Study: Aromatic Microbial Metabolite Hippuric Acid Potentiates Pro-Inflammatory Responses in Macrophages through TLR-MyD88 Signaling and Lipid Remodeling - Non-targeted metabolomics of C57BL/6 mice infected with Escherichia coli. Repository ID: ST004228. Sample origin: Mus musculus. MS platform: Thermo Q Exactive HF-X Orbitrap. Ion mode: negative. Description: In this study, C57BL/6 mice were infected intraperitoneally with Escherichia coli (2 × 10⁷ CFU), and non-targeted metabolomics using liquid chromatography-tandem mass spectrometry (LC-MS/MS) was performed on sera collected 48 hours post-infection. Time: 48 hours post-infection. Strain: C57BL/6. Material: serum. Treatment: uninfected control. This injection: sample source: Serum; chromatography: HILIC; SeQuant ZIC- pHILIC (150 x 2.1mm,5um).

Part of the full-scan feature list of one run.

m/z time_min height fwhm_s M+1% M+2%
438.8488 16.82 4.3e5 24 - -
228.9319 16.82 2.9e5 21 - -
191.0198 16.84 2.3e6 9 - -
101.0608 16.84 1.6e6 5 - -
218.9206 16.84 8.7e5 57 - -
219.1755 16.90 3.5e6 6 - -
91.0221 16.90 3.2e6 17 - -
115.0764 16.90 1.8e6 30 - -
101.0608 16.92 1.7e6 8 - -
416.8668 16.92 1.1e6 43 - -
234.9236 16.94 1.6e6 13 - -
157.1233 16.97 2.1e6 5 - -
174.9523 16.97 5.2e5 15 - -
94.9926 16.97 4.8e5 7 - -
87.0451 16.99 1.2e6 18 - -
236.9312 16.99 5.3e5 51 - -
614.8134 17.01 3.4e5 34 - -
84.0091 17.03 2.9e6 49 - -
194.9059 17.03 1.1e6 13 - -
592.8314 17.03 5.3e5 60 6 -
116.9285 17.05 8.7e5 6 - -
191.0198 17.07 2.9e6 39 - -
138.0196 17.07 2.8e6 10 - -
157.1233 17.07 2.1e6 10 - -
121.0294 17.07 1.8e6 13 - -
394.8846 17.07 1.6e6 76 - -
219.1755 17.09 3.6e6 11 - -
93.0346 17.09 3.6e6 8 - -
78.9591 17.09 1.1e6 9 - -
143.1077 17.11 2.2e6 15 - -
234.9236 17.11 2.0e6 9 - -
570.8491 17.16 8.0e5 98 - -
174.9530 17.16 4.8e5 13 - -
143.1077 17.18 2.2e6 5 - -
100.9856 17.18 1.4e6 38 - -
93.0345 17.22 3.6e6 13 - -
121.0294 17.22 1.8e6 18 - -
73.0295 17.22 9.9e5 28 - -
96.9697 17.22 8.9e5 8 - -
89.0244 17.22 6.3e5 20 - -
94.9930 17.22 6.1e5 15 - -
138.0196 17.24 2.9e6 24 - -
86.9747 17.24 1.8e6 16 - -
143.1077 17.26 2.3e6 7 - -
157.1233 17.28 2.0e6 9 - -
115.0764 17.28 1.8e6 25 - -
174.9611 17.28 4.7e5 32 - -
234.9235 17.30 2.2e6 30 - -
76.9700 17.32 2.6e5 41 - -
116.9285 17.37 1.1e6 23 - -
157.1233 17.41 2.1e6 8 - -
143.1077 17.43 2.1e6 14 - -
171.1391 17.43 8.9e5 98 - -
174.9523 17.47 5.3e5 38 - -
116.9285 17.49 1.0e6 9 - -
94.9928 17.49 7.4e5 15 - -
86.9747 17.54 1.9e6 6 - -
121.0294 17.54 1.7e6 7 - -
234.9359 17.56 1.2e6 57 - -
93.0346 17.58 3.6e6 13 - -
91.0221 17.60 3.0e6 9 - -
157.1233 17.60 2.2e6 11 - -
219.1755 17.62 3.8e6 30 - -
138.0196 17.62 2.9e6 5 - -
372.9027 17.62 2.4e6 132 - -
87.0451 17.62 1.3e6 32 - -
196.9387 17.66 4.2e6 10 - -
143.1077 17.66 2.1e6 24 - -
121.0295 17.66 1.8e6 7 - -
116.9285 17.66 1.1e6 5 - -
89.0244 17.66 6.6e5 7 - -
174.9524 17.66 5.3e5 35 - -
86.9747 17.68 2.0e6 25 - -
94.9930 17.68 7.2e5 14 - -
96.9697 17.69 9.3e5 23 - -
87.0452 17.71 1.2e6 5 - -
234.9359 17.73 1.2e6 9 - -
116.9285 17.73 1.1e6 6 - -
394.8729 17.73 3.1e5 122 - -
157.1233 17.75 2.2e6 15 - -
101.0607 17.77 1.8e6 15 - -
166.0543 17.77 8.7e5 88 - -
176.9608 17.77 8.4e5 142 - -
196.9386 17.79 3.9e6 5 - -
219.1755 17.79 3.9e6 64 - -
138.0196 17.79 3.0e6 44 - -
115.0764 17.79 1.8e6 16 - -
78.9591 17.79 1.2e6 83 - -
73.0294 17.79 8.5e5 6 - -
196.9386 17.85 3.6e6 6 - -
116.9285 17.85 1.0e6 7 - -
96.9697 17.87 1.0e6 12 - -
73.0294 17.87 7.6e5 10 - -
121.0294 17.88 1.7e6 9 - -
191.0198 17.90 2.7e6 64 - -
174.9611 17.94 5.2e5 68 - -
234.9236 18.00 2.1e6 63 - -
157.1233 18.00 2.1e6 7 - -
115.0764 18.00 1.6e6 7 - -
96.9697 18.00 9.6e5 27 - -
94.9926 18.00 8.2e5 8 - -
89.0244 18.00 6.6e5 22 - -
174.9524 18.00 6.2e5 34 - -
101.0607 18.02 1.5e6 6 - -
89.0244 18.07 6.2e5 11 - -
101.0607 18.09 1.6e6 10 - -
196.9386 18.11 3.6e6 10 - -
115.0764 18.11 1.7e6 9 - -
374.8667 18.11 4.2e5 86 - -
121.0294 18.13 1.7e6 15 - -
87.0451 18.15 1.2e6 13 - -
86.9747 18.17 1.8e6 7 2 -
234.9359 18.17 1.5e6 10 - -
548.8672 18.17 1.3e6 119 - -
143.1077 18.19 2.0e6 10 - -
116.9285 18.19 9.9e5 19 - -
414.8590 18.19 2.5e5 129 - -
196.9387 18.21 3.3e6 14 - -
157.1233 18.21 2.1e6 11 - -
73.0295 18.21 8.0e5 11 - -
89.0244 18.26 6.2e5 18 - -
86.9747 18.28 2.1e6 16 - -
121.0294 18.28 1.8e6 8 - -
214.9368 18.28 9.6e5 142 14 16
94.9930 18.28 9.5e5 17 - -
84.0091 18.34 2.9e6 38 - -
143.1077 18.34 1.9e6 6 - -
115.0764 18.34 1.6e6 8 - -
94.9930 18.34 1.1e6 6 - -
166.0543 18.34 9.4e5 49 - -
275.8820 18.34 5.3e5 108 - -
396.8609 18.34 3.0e5 121 - -
234.9359 18.36 1.4e6 7 - -
256.8715 18.38 2.5e5 103 - -
174.9523 18.40 6.6e5 36 - -
157.1233 18.49 2.0e6 9 - -
143.1077 18.49 2.0e6 11 - -
86.9747 18.49 1.8e6 9 2 -
121.0294 18.49 1.8e6 8 - -
87.0451 18.49 1.2e6 27 - -
94.9930 18.51 1.1e6 10 - -
234.9359 18.53 1.5e6 15 - -
392.8772 18.57 1.3e6 97 5 -
84.0091 18.58 2.9e6 23 - -
89.0244 18.58 5.6e5 8 - -
351.9242 18.58 3.6e5 97 - -
90.9713 18.58 3.5e5 150 - -
352.9250 18.58 3.4e5 93 - -
121.0294 18.60 1.8e6 9 - -
115.0764 18.60 1.7e6 20 - -
526.8852 18.60 1.4e6 83 5 -
94.9930 18.60 1.1e6 6 - -
73.0295 18.60 8.4e5 23 - -
91.0221 18.62 2.9e6 14 - -
138.0196 18.62 2.8e6 19 - -
101.0607 18.62 1.7e6 19 - -
96.9697 18.64 9.4e5 13 - -
196.9387 18.66 3.1e6 8 1 -
572.8252 18.66 2.6e5 101 - -
272.8877 18.66 2.5e5 106 - -
116.9285 18.68 1.1e6 9 - -
86.9747 18.70 1.8e6 11 - -
78.9590 18.70 1.1e6 7 - -
94.9928 18.70 1.1e6 6 - -
175.9599 18.70 7.6e5 140 - -
174.9526 18.70 5.9e5 36 - -
174.9610 18.70 3.8e5 19 12 -
334.8489 18.70 2.7e5 111 - -
550.8309 18.70 2.6e5 74 - -
358.9067 18.70 2.6e5 85 - -
174.9530 18.72 5.6e5 18 - -
74.9938 18.72 2.4e5 150 - -
548.8547 18.72 2.3e5 70 - -
143.1077 18.74 1.9e6 3 - -
272.9242 18.77 4.6e5 81 - -
115.0764 18.79 1.6e6 5 - -
200.9531 18.79 2.3e5 137 - -
196.9387 18.81 2.6e6 35 - -
121.0294 18.83 1.7e6 9 - -
234.9359 18.83 1.5e6 10 - -
101.0609 18.83 1.4e6 7 - -
174.9612 18.83 4.9e5 14 - -
94.9903 18.85 4.5e5 8 - -
219.1755 18.87 3.5e6 11 - -
374.8788 18.87 1.3e6 83 - -
216.9253 18.87 9.4e5 118 - -
372.8908 18.87 4.2e5 101 - -
550.8434 18.87 3.3e5 74 - -
86.9747 18.89 1.6e6 8 - -
78.9591 18.89 1.1e6 16 - -
93.0346 18.93 3.4e6 10 - -
219.1755 18.94 3.5e6 5 - -
138.0196 18.94 2.7e6 11 - -
234.9236 18.94 2.6e6 11 1 -
116.9285 18.94 1.8e6 11 - -
94.9929 18.94 1.2e6 7 - -
171.1391 18.94 7.3e5 6 - -
91.0221 18.96 2.6e6 8 - -
143.1077 18.96 1.9e6 10 - -
252.9341 18.96 1.0e6 123 - -
330.9115 18.96 4.2e5 8 9 -
312.9011 18.96 3.2e5 10 - -
294.8903 18.96 2.3e5 8 - -
171.1392 19.02 7.6e5 5 - -
89.0245 19.02 5.4e5 13 - -
84.0091 19.04 2.4e6 10 - -
172.9580 19.04 7.2e5 5 - -
76.9700 19.04 2.9e5 76 - -
121.0295 19.06 1.6e6 7 - -
195.9059 19.06 7.8e5 45 9 -
192.9114 19.06 2.4e5 47 - -
116.9285 19.08 4.5e6 10 - -
117.9286 19.08 4.5e5 28 - -
265.1481 19.10 6.9e5 17 13 5
325.1845 19.10 5.8e5 17 19 -
311.1689 19.10 5.5e5 17 20 -
236.9313 19.10 2.5e5 25 - -
219.1755 19.14 3.4e6 9 - -
138.0197 19.14 2.6e6 7 - -
121.0295 19.14 1.7e6 5 - -
218.9207 19.14 4.0e5 26 - -
73.0295 19.16 7.2e5 8 - -
172.9580 19.17 1.1e6 9 - -
84.0091 19.21 2.3e6 32 - -
170.9970 19.21 4.4e5 155 - -
258.9132 19.21 3.5e5 23 - -
163.1129 19.27 4.4e6 6 - -
235.1215 19.27 2.7e5 15 10 -
93.0346 19.29 3.8e6 13 - -
91.0221 19.33 3.1e6 22 - -
172.9579 19.33 2.4e6 14 - -
105.9359 19.33 6.5e5 26 - -
154.9474 19.33 3.8e5 56 - -
232.9248 19.33 2.8e5 56 - -
93.0346 19.35 4.3e6 5 - -
205.1598 19.35 4.2e5 18 14 -
233.1912 19.35 3.9e5 10 21 -
121.0295 19.37 2.0e6 14 - -
107.9341 19.37 2.8e5 93 - -
138.0196 19.39 3.1e6 17 - -
101.0608 19.39 1.8e6 34 - -
96.9697 19.39 9.8e5 11 - -
228.9319 19.39 5.0e5 92 - -
188.9394 19.39 4.4e5 112 - -
144.9754 19.39 4.2e5 43 - -
122.9675 19.39 3.8e5 24 - -
272.8834 19.42 5.1e5 53 - -
117.9287 19.48 4.5e5 28 - -
141.0113 19.56 3.6e5 12 7 29
115.0764 19.63 2.1e6 49 - -
172.9579 19.63 1.9e6 8 - -
91.0221 19.65 3.3e6 23 - -
105.9359 19.65 5.9e5 10 - -
219.1756 19.67 4.0e6 40 - -
116.9286 19.67 3.1e6 8 - -
121.0295 19.67 2.1e6 21 - -
95.9802 19.71 5.3e5 311 - -
135.9451 19.71 4.8e5 17 - -
143.9156 19.71 2.6e5 68 - -
96.9697 19.73 9.8e5 22 - -
129.0921 19.75 1.1e6 215 - -
112.9856 19.75 9.4e5 26 - -
87.0452 19.77 1.5e6 64 - -
73.0295 19.77 9.8e5 23 - -
76.9701 19.77 5.6e5 9 - -
185.1547 19.77 3.6e5 101 - -
91.0221 19.79 3.1e6 8 - -
96.9774 19.79 3.5e5 291 - -
138.0196 19.81 3.0e6 6 - -
105.9359 19.81 5.8e5 35 - -
101.0608 19.83 1.9e6 20 - -
172.9579 19.83 1.7e6 6 - -
112.9856 19.83 1.1e6 5 3 -
91.0221 19.85 3.3e6 7 - -
84.0091 19.85 1.6e6 45 - -
240.8709 19.85 3.3e5 92 - -
96.9697 19.87 9.8e5 58 - -
91.0222 19.88 3.1e6 7 - -
238.8702 19.88 2.3e5 106 - -
121.0295 19.90 2.2e6 6 - -
75.0088 19.92 7.8e5 20 - -
112.9856 19.94 1.2e6 7 - -
73.0295 19.94 9.2e5 8 - -
128.0353 19.96 4.2e5 30 - -
172.9579 20.02 1.6e6 20 - -
73.0295 20.02 9.5e5 7 - -
89.0244 20.02 8.7e5 46 3 -
75.0087 20.06 1.1e6 9 - -
115.0764 20.12 2.4e6 10 - -
129.0921 20.12 1.2e6 28 - -
138.0196 20.13 3.2e6 27 - -
157.1234 20.13 2.8e6 21 - -
112.9856 20.13 1.3e6 5 - -
121.0294 20.15 2.2e6 13 - -
143.1077 20.19 2.8e6 21 - -
73.0295 20.19 9.5e5 16 - -
91.0221 20.21 3.2e6 16 - -
85.9996 20.23 3.9e5 20 - -
112.9856 20.25 1.4e6 9 - -
128.0353 20.31 5.1e5 28 - -
101.0608 20.33 1.9e6 31 - -
163.1129 20.33 7.8e5 10 - -
115.0764 20.35 2.3e6 7 - -
152.0353 20.35 4.0e5 48 - -
91.0221 20.37 3.0e6 5 - -
76.9701 20.37 4.3e5 18 - -
112.9856 20.39 1.6e6 7 - -
87.0452 20.39 1.5e6 32 - -
143.1077 20.40 2.7e6 7 - -
75.0088 20.40 1.2e6 7 - -
129.0921 20.40 1.2e6 22 - -
172.9579 20.40 1.2e6 39 - -
89.0244 20.40 8.2e5 9 - -
100.9856 20.40 6.9e5 104 - -
121.0295 20.42 2.4e6 10 - -
219.1755 20.48 4.2e6 33 - -
138.0196 20.48 3.3e6 8 - -
115.0764 20.48 2.3e6 8 - -
166.9937 20.48 5.7e5 54 - -
91.0221 20.50 3.2e6 13 - -
143.1077 20.50 2.8e6 9 - -
75.0087 20.50 1.3e6 6 3 -
73.0295 20.50 9.7e5 9 - -
112.9856 20.52 1.7e6 9 - -
84.0091 20.56 1.5e6 24 - -
163.1129 20.56 7.7e5 9 - -
85.9996 20.64 5.1e5 40 - -
138.0197 20.65 3.3e6 13 - -
101.0608 20.67 2.0e6 7 - -
171.1391 20.67 1.5e6 95 - -
89.0245 20.67 8.7e5 22 - -
85.0295 20.67 4.3e5 77 - -
157.1234 20.69 2.9e6 31 - -
143.1078 20.69 2.8e6 9 - -
121.0295 20.69 2.3e6 10 - -
87.0452 20.69 1.7e6 24 - -
129.0921 20.69 1.1e6 16 - -
166.9937 20.69 4.6e5 5 - -
76.9701 20.71 4.3e5 7 - -
152.0353 20.73 4.0e5 40 - -
121.0295 20.75 2.4e6 8 - -
115.0765 20.75 2.4e6 7 - -
143.1078 20.77 2.7e6 5 - -
96.9698 20.79 9.1e5 75 - -
73.0295 20.81 1.0e6 15 - -
115.0765 20.89 2.4e6 5 - -
76.9701 20.89 4.5e5 13 - -
121.0295 20.90 2.4e6 7 - -
112.9856 20.92 2.1e6 22 - -
163.1129 20.92 8.2e5 21 - -
128.0353 21.00 4.9e5 40 - -
76.9700 21.02 4.6e5 10 - -
143.1077 21.06 3.0e6 20 - -
129.0921 21.08 1.2e6 15 - -
89.0244 21.10 8.9e5 22 4 -
91.0221 21.12 3.3e6 24 - -
157.1234 21.12 3.1e6 20 - -
115.0764 21.12 2.5e6 14 - -
166.0543 21.12 2.5e6 127 - -
227.2018 21.12 1.3e6 88 - -
138.0196 21.14 3.3e6 22 - -
75.0088 21.14 1.5e6 33 - -
73.0295 21.14 1.1e6 7 - -
219.1755 21.17 4.1e6 5 - -
101.0608 21.17 2.1e6 24 - -
85.0295 21.17 5.2e5 24 7 -
76.9701 21.19 4.7e5 37 - -
91.0221 21.23 3.0e6 7 - -
163.1129 21.29 8.9e5 23 - -
91.0221 21.33 3.5e6 3 - -
115.0764 21.33 2.6e6 9 - -
121.0295 21.33 2.5e6 26 - -
129.0921 21.33 1.4e6 20 - -
73.0295 21.33 1.1e6 13 - -
112.9856 21.37 2.5e6 31 - -
169.0983 21.37 4.4e5 131 - -
143.1077 21.46 3.4e6 49 - -
169.0982 21.48 5.1e5 5 - -
73.0295 21.50 1.2e6 25 - -
154.0874 21.50 4.9e5 139 - -
213.0154 21.52 3.0e5 100 - -
157.1234 21.54 3.3e6 58 - -
121.0295 21.54 2.6e6 14 - -
85.0295 21.54 6.7e5 24 - -
116.9285 21.54 6.1e5 16 - -
91.0221 21.56 3.4e6 17 - -
115.0764 21.56 2.7e6 21 - -
219.1756 21.58 4.2e6 25 - -
138.0197 21.58 3.3e6 26 - -
112.9856 21.58 2.5e6 17 - -
101.0608 21.58 2.2e6 25 - -
171.1391 21.58 1.8e6 41 - -
129.0921 21.58 1.4e6 26 - -
163.1129 21.58 9.0e5 12 - -
169.0983 21.60 5.1e5 7 - -
166.0543 21.65 3.1e6 40 - -
89.0245 21.65 1.0e6 8 - -
213.0154 21.65 3.4e5 47 - -
91.0221 21.71 3.3e6 6 - -
138.0197 21.73 3.3e6 12 - -
